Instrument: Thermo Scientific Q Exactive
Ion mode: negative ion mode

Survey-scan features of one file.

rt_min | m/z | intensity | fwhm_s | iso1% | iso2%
1.06 | 159.939 | 3.1e5 | 6 | - | -
1.06 | 99.926 | 2.1e5 | 7 | - | -
1.06 | 161.936 | 1.0e5 | 5 | - | -
1.06 | 158.941 | 5.4e4 | 4 | - | -
1.07 | 143.916 | 1.1e5 | 5 | - | -
1.07 | 142.925 | 9.1e4 | 5 | - | -
1.07 | 71.050 | 3.2e4 | 4 | - | -
1.08 | 115.921 | 4.3e4 | 4 | - | -
1.09 | 654.302 | 8.1e4 | 3 | - | -
1.09 | 157.994 | 4.0e4 | 2 | - | -
1.10 | 626.271 | 1.1e5 | 6 | - | -
1.10 | 668.281 | 5.2e4 | 3 | - | -
1.12 | 598.130 | 1.9e5 | 2 | - | -
1.12 | 746.168 | 1.2e5 | 3 | - | -
1.12 | 673.150 | 9.7e4 | 2 | - | -
1.12 | 121.072 | 7.5e4 | 6 | - | -
1.12 | 255.124 | 4.3e4 | 7 | - | -
1.13 | 865.502 | 2.1e5 | 6 | 77 | -
1.13 | 433.140 | 2.0e5 | 5 | - | -
1.13 | 735.119 | 9.5e4 | 5 | - | -
1.13 | 464.303 | 8.5e4 | 2 | - | -
1.13 | 243.053 | 6.6e4 | 3 | - | -
1.13 | 817.502 | 5.7e4 | 2 | - | -
1.13 | 393.214 | 5.5e4 | 3 | - | -
1.14 | 150.009 | 3.1e5 | 6 | - | -
1.14 | 250.145 | 3.0e5 | 7 | - | -
1.14 | 722.599 | 2.8e5 | 5 | - | -
1.14 | 507.085 | 2.0e5 | 5 | - | -
1.14 | 484.305 | 1.8e5 | 5 | - | -
1.14 | 671.107 | 1.7e5 | 5 | - | -
1.14 | 655.422 | 1.7e5 | 7 | - | -
1.14 | 395.244 | 1.4e5 | 7 | - | -
1.14 | 483.222 | 1.3e5 | 3 | - | -
1.14 | 445.084 | 9.0e4 | 4 | - | -
1.14 | 93.019 | 8.4e4 | 3 | - | -
1.14 | 373.187 | 7.3e4 | 2 | - | -
1.15 | 455.191 | 2.1e5 | 3 | - | -
1.15 | 242.056 | 2.1e5 | 7 | - | -
1.15 | 74.991 | 2.0e5 | 7 | - | -
1.15 | 410.222 | 1.3e5 | 5 | - | -
1.15 | 456.182 | 1.2e5 | 5 | - | -
1.15 | 379.197 | 1.2e5 | 8 | - | -
1.15 | 621.110 | 1.2e5 | 3 | - | -
1.15 | 505.052 | 1.1e5 | 5 | - | -
1.15 | 287.150 | 8.7e4 | 5 | - | -
1.16 | 265.075 | 2.4e5 | 10 | - | -
1.16 | 451.306 | 2.1e5 | 6 | - | -
1.16 | 426.291 | 1.8e5 | 5 | - | -
1.16 | 180.034 | 1.8e5 | 6 | - | -
1.16 | 372.275 | 1.4e5 | 4 | - | -
1.16 | 441.303 | 1.2e5 | 6 | - | -
1.16 | 114.934 | 1.0e5 | 8 | - | -
1.16 | 543.296 | 7.5e4 | 2 | - | -
1.17 | 672.138 | 2.9e5 | 4 | - | -
1.17 | 507.030 | 2.9e5 | 6 | 37 | -
1.17 | 357.014 | 2.1e5 | 6 | - | -
1.17 | 436.273 | 2.0e5 | 6 | - | -
1.17 | 868.607 | 2.0e5 | 7 | 69 | -
1.17 | 413.291 | 2.0e5 | 5 | - | -
1.17 | 543.082 | 1.9e5 | 5 | - | -
1.17 | 431.032 | 1.8e5 | 6 | - | -
1.17 | 164.973 | 1.8e5 | 6 | - | -
1.17 | 455.319 | 1.7e5 | 5 | - | -
1.17 | 581.049 | 1.7e5 | 6 | - | -
1.17 | 467.244 | 1.5e5 | 5 | - | -
1.17 | 415.288 | 1.5e5 | 6 | - | -
1.17 | 226.025 | 1.4e5 | 6 | - | -
1.17 | 479.070 | 1.4e5 | 4 | - | -
1.17 | 669.163 | 1.3e5 | 3 | - | -
1.17 | 92.022 | 1.3e5 | 5 | - | -
1.17 | 226.007 | 1.3e5 | 8 | - | -
1.17 | 352.213 | 1.2e5 | 6 | - | -
1.17 | 309.174 | 1.2e5 | 3 | - | -
1.17 | 404.302 | 1.1e5 | 3 | - | -
1.17 | 321.156 | 8.9e4 | 10 | - | -
1.17 | 509.010 | 8.0e4 | 3 | - | -
1.17 | 345.192 | 7.6e4 | 3 | - | -
1.17 | 100.737 | 7.2e4 | 5 | - | -
1.18 | 319.231 | 3.4e5 | 3 | - | -
1.18 | 433.012 | 3.1e5 | 6 | - | -
1.18 | 653.301 | 2.7e5 | 3 | - | -
1.18 | 443.248 | 2.3e5 | 7 | - | -
1.18 | 167.020 | 2.1e5 | 6 | - | -
1.18 | 466.302 | 2.0e5 | 4 | - | -
1.18 | 685.543 | 1.6e5 | 3 | - | -
1.18 | 302.170 | 1.4e5 | 5 | - | -
1.18 | 299.081 | 1.3e5 | 4 | - | -
1.18 | 449.043 | 1.3e5 | 5 | - | -
1.18 | 443.318 | 1.1e5 | 7 | - | -
1.18 | 282.995 | 1.1e5 | 6 | - | -
1.18 | 639.501 | 1.1e5 | 3 | - | -
1.18 | 376.271 | 1.0e5 | 4 | - | -
1.18 | 494.334 | 9.9e4 | 3 | - | -
1.18 | 457.298 | 9.9e4 | 3 | - | -
1.18 | 91.957 | 9.2e4 | 5 | - | -
1.19 | 413.272 | 2.5e5 | 7 | 40 | -
1.19 | 367.358 | 1.5e5 | 4 | - | -
1.19 | 196.011 | 9.3e4 | 10 | - | -
1.20 | 375.025 | 2.4e5 | 5 | - | -
1.20 | 315.058 | 2.2e5 | 5 | - | -
1.20 | 432.222 | 2.1e5 | 3 | - | -
1.20 | 243.070 | 2.1e5 | 5 | - | -
1.20 | 339.327 | 1.8e5 | 4 | - | -
1.20 | 838.559 | 1.6e5 | 3 | - | -
1.20 | 479.338 | 1.0e5 | 6 | - | -
1.21 | 405.286 | 2.1e5 | 5 | - | -
1.21 | 241.063 | 2.1e5 | 7 | - | -
1.21 | 205.160 | 2.0e5 | 7 | - | -
1.21 | 249.150 | 1.6e5 | 7 | - | -
1.21 | 365.342 | 1.5e5 | 4 | - | -
1.21 | 325.311 | 1.4e5 | 3 | - | -
1.21 | 344.174 | 1.1e5 | 6 | - | -
1.21 | 215.967 | 1.0e5 | 2 | - | -
1.21 | 511.043 | 9.8e4 | 4 | - | -
1.22 | 476.060 | 3.1e5 | 11 | - | -
1.22 | 301.006 | 3.1e5 | 5 | - | -
1.22 | 358.994 | 2.5e5 | 4 | - | -
1.22 | 297.280 | 2.4e5 | 2 | - | -
1.22 | 475.067 | 2.3e5 | 10 | - | -
1.22 | 402.020 | 2.2e5 | 3 | - | -
1.22 | 309.280 | 2.1e5 | 3 | - | -
1.22 | 412.065 | 2.0e5 | 3 | - | -
1.22 | 410.799 | 1.6e5 | 3 | - | -
1.22 | 433.050 | 1.5e5 | 3 | - | -
1.22 | 241.039 | 3.4e5 | 5 | - | -
1.22 | 339.291 | 3.0e5 | 3 | - | -
1.22 | 301.023 | 2.8e5 | 8 | - | -
1.22 | 253.217 | 2.6e5 | 3 | - | -
1.22 | 354.175 | 2.3e5 | 2 | - | -
1.22 | 315.254 | 2.3e5 | 5 | - | -
1.22 | 377.004 | 2.3e5 | 3 | - | -
1.22 | 236.096 | 1.8e5 | 10 | - | -
1.22 | 496.045 | 1.7e5 | 11 | - | -
1.22 | 633.510 | 1.5e5 | 2 | - | -
1.22 | 205.049 | 9.9e4 | 5 | - | -
1.23 | 451.214 | 3.3e5 | 5 | - | -
1.23 | 223.134 | 3.2e5 | 10 | - | -
1.23 | 300.200 | 3.0e5 | 3 | - | -
1.23 | 179.038 | 2.7e5 | 11 | - | -
1.23 | 221.155 | 2.6e5 | 10 | - | -
1.23 | 328.159 | 2.6e5 | 2 | - | -
1.23 | 375.035 | 2.4e5 | 3 | - | -
1.23 | 578.346 | 2.4e5 | 3 | - | -
1.23 | 248.080 | 2.0e5 | 2 | - | -
1.23 | 305.161 | 1.9e5 | 15 | - | -
1.23 | 295.228 | 1.7e5 | 3 | - | -
1.23 | 369.301 | 1.6e5 | 3 | - | -
1.23 | 480.310 | 1.5e5 | 2 | - | -
1.23 | 314.216 | 1.3e5 | 2 | - | -
1.23 | 313.275 | 1.3e5 | 3 | - | -
1.23 | 367.286 | 1.2e5 | 3 | - | -
1.23 | 285.244 | 1.1e5 | 2 | - | -
1.23 | 280.094 | 1.1e5 | 12 | - | -
1.23 | 341.270 | 1.0e5 | 3 | - | -
1.24 | 280.138 | 3.3e5 | 3 | - | -
1.24 | 272.169 | 3.3e5 | 3 | - | -
1.24 | 313.239 | 3.2e5 | 4 | - | -
1.24 | 304.159 | 2.7e5 | 3 | - | -
1.24 | 331.176 | 2.7e5 | 7 | - | -
1.24 | 315.181 | 2.7e5 | 7 | - | -
1.24 | 195.139 | 2.5e5 | 7 | - | -
1.24 | 315.145 | 2.4e5 | 9 | - | -
1.24 | 286.185 | 2.4e5 | 3 | - | -
1.24 | 307.195 | 2.2e5 | 3 | - | -
1.24 | 285.207 | 2.1e5 | 6 | - | -
1.24 | 311.223 | 2.1e5 | 3 | - | -
1.24 | 227.129 | 2.0e5 | 10 | - | -
1.24 | 327.254 | 1.8e5 | 3 | - | -
1.24 | 207.139 | 1.7e5 | 10 | - | -
1.24 | 355.286 | 1.6e5 | 2 | - | -
1.24 | 257.176 | 1.5e5 | 3 | - | -
1.24 | 389.218 | 1.4e5 | 5 | - | -
1.24 | 363.203 | 1.3e5 | 10 | - | -
1.24 | 241.181 | 1.2e5 | 3 | - | -
1.24 | 351.166 | 1.2e5 | 7 | - | -
1.24 | 373.187 | 1.2e5 | 9 | - | -
1.24 | 405.213 | 1.2e5 | 5 | - | -
1.24 | 359.208 | 9.4e4 | 3 | - | -
1.25 | 239.129 | 3.2e5 | 6 | - | -
1.25 | 201.113 | 3.0e5 | 10 | - | -
1.25 | 333.156 | 3.0e5 | 10 | - | -
1.25 | 275.150 | 2.8e5 | 10 | - | -
1.25 | 309.171 | 2.7e5 | 5 | - | -
1.25 | 275.114 | 2.6e5 | 10 | - | -
1.25 | 236.106 | 2.5e5 | 6 | - | -
1.25 | 347.171 | 2.2e5 | 8 | - | -
1.25 | 253.145 | 2.1e5 | 11 | - | -
1.25 | 241.108 | 2.0e5 | 7 | - | -
1.25 | 104.021 | 2.0e5 | 12 | - | -
1.25 | 231.124 | 1.8e5 | 9 | - | -
1.25 | 241.145 | 1.8e5 | 8 | - | -
1.25 | 257.103 | 1.7e5 | 10 | - | -
1.25 | 375.202 | 1.6e5 | 10 | - | -
1.25 | 211.134 | 1.6e5 | 13 | - | -
1.25 | 329.161 | 1.6e5 | 6 | - | -
1.25 | 287.150 | 1.5e5 | 9 | - | -
1.25 | 365.182 | 1.3e5 | 9 | - | -
1.25 | 155.108 | 1.3e5 | 13 | - | -
1.25 | 283.192 | 1.3e5 | 4 | - | -
1.25 | 261.134 | 1.2e5 | 8 | - | -
